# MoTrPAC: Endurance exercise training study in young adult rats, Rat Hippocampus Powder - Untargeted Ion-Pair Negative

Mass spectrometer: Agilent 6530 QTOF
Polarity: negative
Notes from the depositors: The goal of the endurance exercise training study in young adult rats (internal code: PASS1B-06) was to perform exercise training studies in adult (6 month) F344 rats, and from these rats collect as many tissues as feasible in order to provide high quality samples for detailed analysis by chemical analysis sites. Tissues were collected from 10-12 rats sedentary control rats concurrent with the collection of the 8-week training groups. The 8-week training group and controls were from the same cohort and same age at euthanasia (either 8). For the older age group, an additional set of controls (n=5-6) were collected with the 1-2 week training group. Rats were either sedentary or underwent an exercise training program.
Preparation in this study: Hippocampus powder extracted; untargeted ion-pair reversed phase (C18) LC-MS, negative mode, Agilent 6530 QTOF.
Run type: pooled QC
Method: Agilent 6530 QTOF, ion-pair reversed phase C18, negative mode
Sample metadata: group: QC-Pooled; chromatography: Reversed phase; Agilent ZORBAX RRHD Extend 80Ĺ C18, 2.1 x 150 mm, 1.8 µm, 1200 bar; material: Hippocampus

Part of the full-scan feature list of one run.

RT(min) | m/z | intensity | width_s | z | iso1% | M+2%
10.36 | 495.020 | 1.4e3 | 4 | - | - | -
10.36 | 748.160 | 1.3e3 | 6 | - | - | -
10.38 | 752.095 | 3.8e3 | 6 | - | - | -
10.38 | 717.083 | 2.6e3 | 5 | - | - | -
10.38 | 991.134 | 2.4e3 | 7 | 1 | 52 | -
10.38 | 410.044 | 2.4e3 | 6 | - | - | -
10.38 | 637.122 | 2.2e3 | 6 | - | - | -
10.38 | 1043.156 | 2.1e3 | 6 | 1 | 53 | -
10.38 | 774.074 | 1.7e3 | 7 | 1 | 25 | -
10.38 | 1065.140 | 1.5e3 | 8 | - | - | -
10.38 | 672.131 | 1.2e3 | 6 | - | - | -
10.38 | 1037.151 | 1.2e3 | 6 | 1 | 53 | -
10.40 | 593.159 | 4.3e3 | 5 | 1 | 29 | -
10.40 | 347.049 | 4.1e3 | 6 | - | - | -
10.40 | 1078.168 | 4.0e3 | 7 | 1 | 61 | 26
10.40 | 403.009 | 3.7e3 | 11 | - | - | -
10.40 | 650.147 | 3.6e3 | 8 | - | - | -
10.40 | 667.107 | 3.6e3 | 7 | 1 | 25 | -
10.40 | 388.062 | 3.4e3 | 6 | - | - | -
10.40 | 941.214 | 3.4e3 | 5 | 1 | 41 | -
10.40 | 749.114 | 3.3e3 | 5 | - | - | -
10.40 | 1056.182 | 3.1e3 | 6 | 1 | 56 | -
10.40 | 1015.162 | 3.0e3 | 5 | 1 | 41 | -
10.40 | 730.114 | 3.0e3 | 7 | 1 | 34 | -
10.40 | 1075.187 | 2.9e3 | 5 | 1 | 41 | -
10.40 | 289.068 | 2.9e3 | 6 | - | - | -
10.40 | 727.131 | 2.8e3 | 5 | 1 | 28 | -
10.40 | 128.035 | 2.8e3 | 5 | - | - | -
10.40 | 933.245 | 2.6e3 | 5 | 1 | 40 | -
10.40 | 665.063 | 2.6e3 | 7 | 1 | 31 | -
10.40 | 1188.442 | 2.4e3 | 5 | - | - | -
10.40 | 96.010 | 2.4e3 | 5 | - | - | -
10.40 | 146.046 | 2.4e3 | 6 | - | - | -
10.40 | 963.194 | 2.1e3 | 6 | 1 | 35 | -
10.40 | 1097.169 | 1.9e3 | 5 | 1 | 46 | -
10.40 | 689.090 | 1.6e3 | 7 | - | - | -
10.40 | 771.096 | 1.5e3 | 7 | - | - | -
10.40 | 226.036 | 1.2e3 | 6 | - | - | -
10.40 | 1013.118 | 1.1e3 | 8 | - | - | -
10.40 | 401.058 | 1.1e3 | 9 | - | - | -
10.40 | 937.218 | 1.1e3 | 7 | 1 | 56 | -
10.40 | 67.995 | 1.0e3 | 6 | - | - | -
10.40 | 768.089 | 9.8e2 | 7 | - | - | -
10.41 | 949.211 | 3.2e3 | 5 | 1 | 51 | -
10.41 | 832.062 | 3.0e3 | 7 | 1 | 36 | -
10.41 | 68.162 | 2.8e3 | 7 | - | - | -
10.41 | 998.197 | 2.1e3 | 6 | - | - | -
10.41 | 1100.149 | 1.9e3 | 7 | 1 | 33 | -
10.41 | 976.217 | 1.8e3 | 6 | - | - | -
10.41 | 643.081 | 1.7e3 | 7 | - | - | -
10.41 | 997.177 | 1.6e3 | 5 | - | - | -
10.41 | 1166.458 | 1.5e3 | 6 | 1 | 48 | -
10.41 | 1053.203 | 1.4e3 | 5 | - | - | -
10.41 | 95.444 | 1.3e3 | 5 | - | - | -
10.41 | 95.350 | 1.3e3 | 5 | - | - | -
10.41 | 69.994 | 1.3e3 | 7 | - | - | -
10.41 | 862.367 | 1.2e3 | 7 | - | - | -
10.41 | 798.342 | 1.2e3 | 6 | - | - | -
10.41 | 1174.126 | 1.1e3 | 9 | - | - | -
10.41 | 1180.116 | 9.9e2 | 6 | 1 | 71 | -
10.43 | 68.245 | 2.9e3 | 7 | - | - | -
10.43 | 68.328 | 2.7e3 | 7 | - | - | -
10.43 | 68.078 | 2.4e3 | 6 | - | - | -
10.43 | 95.254 | 1.4e3 | 5 | - | - | -
10.43 | 753.098 | 1.4e3 | 5 | - | - | -
10.43 | 68.411 | 1.4e3 | 8 | - | - | -
10.43 | 70.078 | 1.3e3 | 8 | - | - | -
10.43 | 823.153 | 1.1e3 | 6 | 1 | 45 | -
10.43 | 550.108 | 9.7e2 | 7 | - | - | -
10.43 | 666.150 | 9.7e2 | 9 | - | - | -
10.45 | 1191.658 | 3.3e3 | 18 | 1 | 57 | -
10.45 | 812.151 | 1.1e3 | 6 | - | - | -
10.45 | 464.094 | 1.0e3 | 9 | - | - | -
10.45 | 743.027 | 9.9e2 | 15 | - | - | -
10.46 | 1114.213 | 4.4e3 | 4 | 1 | 57 | -
10.46 | 1013.178 | 2.8e3 | 5 | 1 | 42 | -
10.46 | 605.108 | 1.0e3 | 6 | - | - | -
10.48 | 1136.193 | 3.7e3 | 4 | 1 | 35 | -
10.48 | 587.097 | 2.9e3 | 7 | 1 | 26 | -
10.48 | 1158.172 | 1.8e3 | 4 | - | - | -
10.48 | 516.091 | 1.0e3 | 6 | - | - | -
10.50 | 671.206 | 2.1e3 | 5 | 1 | 44 | -
10.51 | 832.102 | 3.8e3 | 5 | - | - | -
10.51 | 693.190 | 3.2e3 | 6 | 1 | 34 | -
10.51 | 695.283 | 2.5e3 | 8 | 1 | 36 | -
10.51 | 709.089 | 2.3e3 | 6 | - | - | -
10.53 | 991.085 | 3.4e3 | 5 | 1 | 38 | -
10.53 | 830.190 | 2.5e3 | 5 | 1 | 69 | -
10.53 | 984.992 | 1.0e3 | 8 | - | - | -
10.55 | 795.260 | 4.2e3 | 6 | 1 | 43 | 20
10.55 | 446.062 | 2.9e3 | 5 | - | - | -
10.55 | 569.026 | 2.5e3 | 7 | - | - | -
10.55 | 874.151 | 1.9e3 | 4 | 1 | 58 | -
10.55 | 1013.064 | 1.5e3 | 6 | - | - | -
10.55 | 1082.385 | 1.5e3 | 5 | 1 | 48 | -
10.55 | 512.116 | 1.4e3 | 9 | 1 | 40 | -
10.55 | 877.263 | 1.3e3 | 6 | - | - | -
10.55 | 959.128 | 1.3e3 | 5 | - | - | -
10.56 | 61.989 | 4.6e3 | 7 | - | - | -
10.56 | 798.236 | 2.3e3 | 6 | 1 | 38 | -
